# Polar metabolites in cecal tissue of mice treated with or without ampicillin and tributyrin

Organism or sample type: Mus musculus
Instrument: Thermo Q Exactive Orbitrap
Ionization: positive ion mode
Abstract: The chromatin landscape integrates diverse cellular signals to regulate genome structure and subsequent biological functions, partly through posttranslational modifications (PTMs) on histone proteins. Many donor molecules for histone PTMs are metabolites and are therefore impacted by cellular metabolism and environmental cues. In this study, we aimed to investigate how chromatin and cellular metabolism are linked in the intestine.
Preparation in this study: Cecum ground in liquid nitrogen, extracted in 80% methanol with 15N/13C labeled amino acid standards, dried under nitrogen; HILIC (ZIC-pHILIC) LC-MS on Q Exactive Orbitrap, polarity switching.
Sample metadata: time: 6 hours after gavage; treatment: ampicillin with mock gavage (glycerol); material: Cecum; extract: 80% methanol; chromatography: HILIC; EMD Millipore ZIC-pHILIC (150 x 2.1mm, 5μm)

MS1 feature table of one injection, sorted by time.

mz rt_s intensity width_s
349.160 1070 8.6e4 21
290.098 1070 6.6e4 18
114.077 1072 6.8e4 21
655.170 1072 8.8e4 14
90.055 1074 7.5e5 19
260.148 1074 3.2e5 19
134.045 1074 2.2e5 10
194.118 1074 2.0e5 188
301.043 1074 1.3e5 14
313.064 1074 1.2e5 16
283.601 1074 1.2e5 16
158.922 1074 1.1e5 41
285.069 1074 1.0e5 16
376.171 1074 7.3e4 21
768.080 1074 1.1e5 16
548.089 1074 8.9e4 16
191.139 1076 7.6e5 21
291.082 1076 3.2e5 16
329.038 1076 3.0e5 14
306.093 1076 8.3e4 16
645.132 1076 1.8e5 16
330.093 1080 2.0e5 16
192.142 1080 6.7e4 23
100.076 1082 6.5e5 143
114.091 1082 4.9e5 134
249.072 1082 3.9e5 14
234.077 1082 3.3e5 50
151.035 1082 3.0e5 36
167.013 1082 1.3e5 102
173.129 1082 9.6e4 12
340.081 1082 7.5e4 15
192.050 1082 6.4e4 14
98.096 1082 6.4e4 23
483.219 1082 1.7e5 12
188.128 1084 1.0e5 192
287.028 1084 6.8e4 13
175.144 1086 7.6e5 19
271.144 1086 4.2e5 34
135.102 1086 4.0e5 43
130.159 1086 3.9e5 92
61.053 1086 2.6e5 44
238.038 1086 1.6e5 13
295.999 1086 1.3e5 19
372.216 1086 1.2e5 15
104.045 1086 6.8e4 46
493.201 1086 1.3e5 15
84.081 1088 1.8e5 36
273.653 1088 1.4e5 21
188.139 1088 9.0e4 21
515.209 1088 1.1e5 19
657.123 1088 8.3e4 9
635.142 1090 8.7e5 9
444.032 1090 2.0e5 15
697.062 1090 1.5e5 9
453.208 1090 1.3e5 11
590.090 1090 1.1e5 15
72.081 1091 3.5e5 22
147.113 1091 1.4e5 21
346.047 1091 1.3e5 11
673.097 1092 2.6e5 11
277.095 1093 2.4e5 15
162.126 1093 8.8e4 19
711.053 1093 1.7e5 11
555.123 1093 9.5e4 11
135.102 1095 4.1e5 48
209.069 1095 2.6e5 13
347.121 1095 9.0e4 7
232.166 1095 7.4e4 17
689.071 1095 7.3e5 13
727.026 1095 6.9e5 9
657.149 1095 4.7e5 15
749.009 1095 7.3e4 9
538.127 1095 6.6e4 19
308.081 1097 4.6e5 15
484.117 1097 4.5e5 17
764.982 1097 2.7e5 11
484.976 1097 1.8e5 17
695.104 1097 7.7e4 15
502.002 1099 9.2e4 17
803.940 1099 6.6e4 11
222.029 1101 1.4e5 15
547.130 1101 1.7e5 9
199.084 1102 2.5e5 15
802.938 1103 1.9e5 13
804.936 1103 9.4e4 11
556.138 1103 9.1e4 13
232.040 1104 2.4e5 44
90.055 1108 6.2e5 12
174.886 1110 2.3e5 15
174.896 1110 1.3e5 29
133.097 1112 6.9e5 29
139.098 1112 2.3e5 38
212.842 1112 2.1e5 14
212.852 1112 9.0e4 38
178.880 1112 8.2e4 10
115.086 1114 1.5e5 61
338.832 1118 1.6e5 21
140.918 1118 1.2e5 25
576.700 1118 1.6e5 19
638.701 1118 1.2e5 21
676.656 1118 1.0e5 25
452.699 1118 7.4e4 23
276.832 1120 8.5e5 21
138.919 1120 7.1e5 25
314.787 1120 4.4e5 19
260.837 1120 3.3e5 21
115.069 1120 2.8e5 13
378.786 1120 1.6e5 17
316.786 1120 1.6e5 19
98.926 1120 1.5e5 25
316.803 1120 1.4e5 19
152.022 1120 1.3e5 40
360.793 1120 1.2e5 19
206.886 1120 1.2e5 23
344.798 1120 1.0e5 17
262.835 1120 8.9e4 21
476.744 1120 1.7e5 21
514.700 1120 1.2e5 21
478.742 1120 7.7e4 21
460.749 1120 7.7e4 19
376.788 1122 3.6e5 19
234.840 1122 3.4e5 21
268.946 1122 2.6e5 17
180.872 1122 2.5e5 21
262.852 1122 1.8e5 19
72.985 1122 1.7e5 23
306.902 1122 1.1e5 15
156.042 1122 9.5e4 38
230.990 1122 9.1e4 15
340.830 1122 7.5e4 17
124.923 1126 3.5e5 29
146.081 1126 1.2e5 704
334.012 1126 1.1e5 35
560.726 1126 7.6e4 12
90.055 1127 6.4e5 23
79.990 1127 5.1e5 35
243.981 1127 1.9e5 37
300.829 1127 1.5e5 10
72.986 1127 1.5e5 10
332.162 1127 1.3e5 48
198.923 1127 9.4e4 33
460.770 1128 6.8e4 12
498.726 1128 6.6e4 12
216.868 1129 8.6e5 12
260.858 1129 3.3e5 12
244.863 1129 3.2e5 12
298.814 1129 2.9e5 12
218.866 1129 1.9e5 12
246.878 1129 1.8e5 12
190.912 1129 1.7e5 15
360.814 1129 1.4e5 10
300.812 1129 9.8e4 12
246.861 1129 7.2e4 12
274.873 1129 6.6e4 10
322.858 1129 6.5e4 8
282.839 1131 3.8e5 10
284.855 1131 1.6e5 13
344.840 1131 1.2e5 12
312.850 1131 1.0e5 12
252.972 1131 1.0e5 15
284.838 1131 7.3e4 10
158.922 1131 7.1e4 13
350.827 1131 6.8e4 10
466.778 1132 6.5e4 10
244.884 1133 1.4e5 13
80.954 1135 5.3e5 17
106.950 1135 4.5e5 19
266.866 1135 4.5e5 12
228.889 1135 3.4e5 13
268.881 1135 2.7e5 12
230.904 1135 2.4e5 13
296.876 1135 1.6e5 12
202.892 1135 1.6e5 13
450.804 1136 6.8e4 12
122.945 1137 2.6e5 19
228.910 1137 2.4e5 12
328.866 1137 1.7e5 13
158.165 1137 1.6e5 35
334.853 1137 1.2e5 12
350.848 1137 1.1e5 12
174.938 1137 1.0e5 15
146.943 1137 9.9e4 13
306.858 1137 6.5e4 12
212.915 1139 5.6e5 13
214.930 1139 5.6e5 13
280.902 1139 2.6e5 13
130.969 1139 1.9e5 8
242.925 1139 1.7e5 13
186.918 1139 1.2e5 15
250.892 1141 7.3e5 13
252.907 1141 4.9e5 13
312.892 1141 2.7e5 13
334.874 1141 2.2e5 12
318.879 1141 2.0e5 12
268.902 1141 1.5e5 13
290.884 1141 1.5e5 12
236.998 1141 9.6e4 25
348.890 1141 8.6e4 13
320.895 1141 7.5e4 12
146.932 1141 7.4e4 17
296.897 1141 7.3e4 12
396.874 1141 7.2e4 13
252.890 1141 6.5e4 12
502.839 1141 6.5e4 13
157.083 1143 8.8e4 19
228.007 1143 8.3e4 15
129.957 1145 3.0e5 23
132.003 1145 2.8e5 25
104.008 1145 9.7e4 23
106.971 1147 6.0e5 25
212.936 1147 3.4e5 21
370.893 1147 7.6e4 19
169.980 1147 6.6e4 19
486.865 1147 1.4e5 17
464.883 1147 9.3e4 19
548.865 1147 8.1e4 17
438.880 1147 6.8e4 17
226.951 1149 5.7e5 19
318.900 1149 4.6e5 19
274.910 1149 3.7e5 17
105.042 1149 3.5e5 29
139.098 1149 2.6e5 35
332.916 1149 1.8e5 19
380.901 1149 1.7e5 19
280.923 1149 1.6e5 19
348.911 1149 8.6e4 19
258.941 1149 7.4e4 19
136.048 1149 7.1e4 25
212.033 1149 6.6e4 17
446.846 1149 1.3e5 27
570.847 1149 1.1e5 27
508.847 1149 7.4e4 27
448.862 1149 7.3e4 21
632.848 1149 6.8e4 27
476.857 1149 6.6e4 25
264.928 1150 7.2e5 19
296.918 1150 6.8e5 19
302.905 1150 3.6e5 19
252.928 1150 3.4e5 19
130.969 1150 2.7e5 11
304.921 1150 2.1e5 19
130.958 1150 1.7e5 19
101.107 1150 1.3e5 29
259.064 1150 1.1e5 15
231.069 1150 1.0e5 15
274.936 1150 9.9e4 19
340.882 1150 9.7e4 19
402.883 1150 7.7e4 19
342.898 1150 6.4e4 17
654.830 1151 6.8e4 29
155.127 1152 7.1e5 17
90.055 1152 6.1e5 15
191.077 1152 4.4e5 17
169.095 1152 3.3e5 15
191.103 1152 3.0e5 23
129.102 1152 1.6e5 17
208.938 1152 7.7e4 19
147.998 1152 6.7e4 25
112.076 1152 6.6e4 31
137.104 1154 1.5e5 15
148.110 1154 8.6e4 19
189.135 1156 4.1e5 19
302.065 1156 6.5e4 19
70.065 1158 1.3e5 19
72.985 1160 2.1e5 23
70.065 1164 2.1e5 6
126.055 1164 7.5e4 92
139.098 1166 2.5e5 15
114.091 1168 4.0e5 12
72.986 1168 2.2e5 10
149.082 1173 3.2e5 499
139.098 1175 2.8e5 10
184.130 1175 9.2e4 29
338.342 1175 7.5e4 112
386.207 1177 5.1e5 21
219.109 1177 4.0e5 23
184.124 1177 3.3e5 25
70.065 1177 2.8e5 23
128.071 1177 2.5e5 286
349.231 1177 2.0e5 17
219.083 1177 1.7e5 23
130.097 1177 1.5e5 31
158.093 1177 1.3e5 29
218.186 1177 1.1e5 45
359.239 1177 7.8e4 12
229.117 1177 7.0e4 12
197.101 1179 3.2e5 33
72.985 1179 2.3e5 12
213.075 1179 1.5e5 21
308.091 1179 1.2e5 215
89.071 1179 1.0e5 10
598.069 1182 8.4e4 17
252.163 1183 2.9e5 18
139.098 1185 2.5e5 65
325.161 1185 1.0e5 21
253.122 1187 6.7e4 39
118.061 1191 1.1e5 37
58.065 1197 6.4e4 8
140.082 1203 1.2e5 448
164.930 1205 1.8e5 178
180.904 1213 1.3e5 180
90.055 1223 6.4e5 24
89.107 1223 5.8e5 77
142.948 1223 2.8e5 224
158.922 1223 1.1e5 208
72.081 1225 7.5e5 85
250.051 1227 6.4e5 176
190.107 1227 3.4e5 454
147.076 1227 1.4e5 198
613.160 1227 1.1e5 8
58.065 1242 6.8e4 22
106.086 1244 2.5e5 157
139.098 1252 2.3e5 222
90.055 1254 6.5e5 155
72.985 1274 8.8e4 16
144.048 1276 2.5e5 416
105.074 1282 2.0e5 392
126.055 1310 6.6e4 12
72.985 1314 8.9e4 36
58.065 1314 7.0e4 20
58.065 1336 6.5e4 20
72.985 1338 8.0e4 12
72.985 1344 9.1e4 14
171.149 1350 1.8e5 67
192.062 1355 7.5e4 413
232.166 1357 9.5e4 44
72.985 1367 9.7e4 30
100.076 1373 7.1e5 503
189.173 1373 7.4e4 48
146.165 1383 1.2e5 456
58.065 1383 6.4e4 20
150.113 1385 1.6e5 728
144.048 1391 4.9e5 276
126.055 1393 7.0e4 97
152.036 1395 7.7e4 399
72.985 1405 9.3e4 14
58.065 1433 6.4e4 10
244.191 1451 1.4e5 464
134.081 1453 7.0e5 474
194.085 1453 4.5e5 452
106.086 1453 2.6e5 282
72.985 1453 9.1e4 30
58.065 1463 6.9e4 20
97.076 1482 7.4e4 476
204.159 1490 8.8e4 274
139.098 1492 2.0e5 68
58.065 1492 6.8e4 26
84.056 1494 2.4e5 367
72.985 1494 9.2e4 40
117.066 1494 7.4e4 470
151.035 1502 6.0e5 403
167.013 1502 2.7e5 399
153.033 1502 9.4e4 401
126.055 1502 6.9e4 48
125.986 1504 9.9e4 328
126.077 1530 8.1e4 482
111.092 1530 6.7e4 553
126.055 1538 6.4e4 16
58.065 1544 7.0e4 18
119.040 1546 9.2e4 197
174.113 1546 7.9e4 685
124.039 1548 1.8e5 514
100.050 1548 1.3e5 505
173.117 1558 6.8e4 379
187.133 1568 1.5e5 347
83.085 1568 1.0e5 507
72.985 1568 9.5e4 24
105.074 1574 1.7e5 79
126.055 1574 6.9e4 40
100.039 1576 1.0e5 476
143.040 1576 9.6e4 240
256.166 1576 6.8e4 448
81.017 1576 6.5e4 347
215.164 1588 6.5e4 183
171.102 1590 7.4e4 272
101.115 1594 1.3e5 501
103.131 1594 6.5e4 475
72.985 1596 9.0e4 52
151.096 1598 1.3e5 516
89.115 1600 7.8e4 391
332.162 1614 7.1e4 16
163.133 1616 4.8e5 357
220.133 1616 7.1e4 16
290.269 1616 7.1e4 20
172.133 1618 7.9e5 284
228.196 1618 2.9e5 20
278.211 1618 2.9e5 12
155.107 1618 1.4e5 489
222.149 1618 1.1e5 14
109.101 1618 1.0e5 344
226.180 1618 9.9e4 127
107.070 1618 7.8e4 363
214.180 1618 7.3e4 24
296.258 1618 6.8e4 14
282.279 1620 2.3e5 18
280.264 1620 2.3e5 14
200.164 1620 9.1e4 26
208.170 1620 7.9e4 16
338.342 1621 7.1e5 20
235.181 1621 9.3e4 16
256.263 1621 9.2e4 18
186.185 1621 6.9e4 22
242.248 1623 8.2e4 16
229.170 1625 7.1e4 18
663.454 1626 3.6e5 18
680.480 1626 2.0e5 18
193.134 1629 7.4e4 30
202.180 1631 3.4e5 543
144.927 1631 3.2e5 222
274.274 1637 1.4e5 24
537.536 1638 3.2e5 30
565.567 1648 3.0e5 44
139.098 1687 3.8e5 176
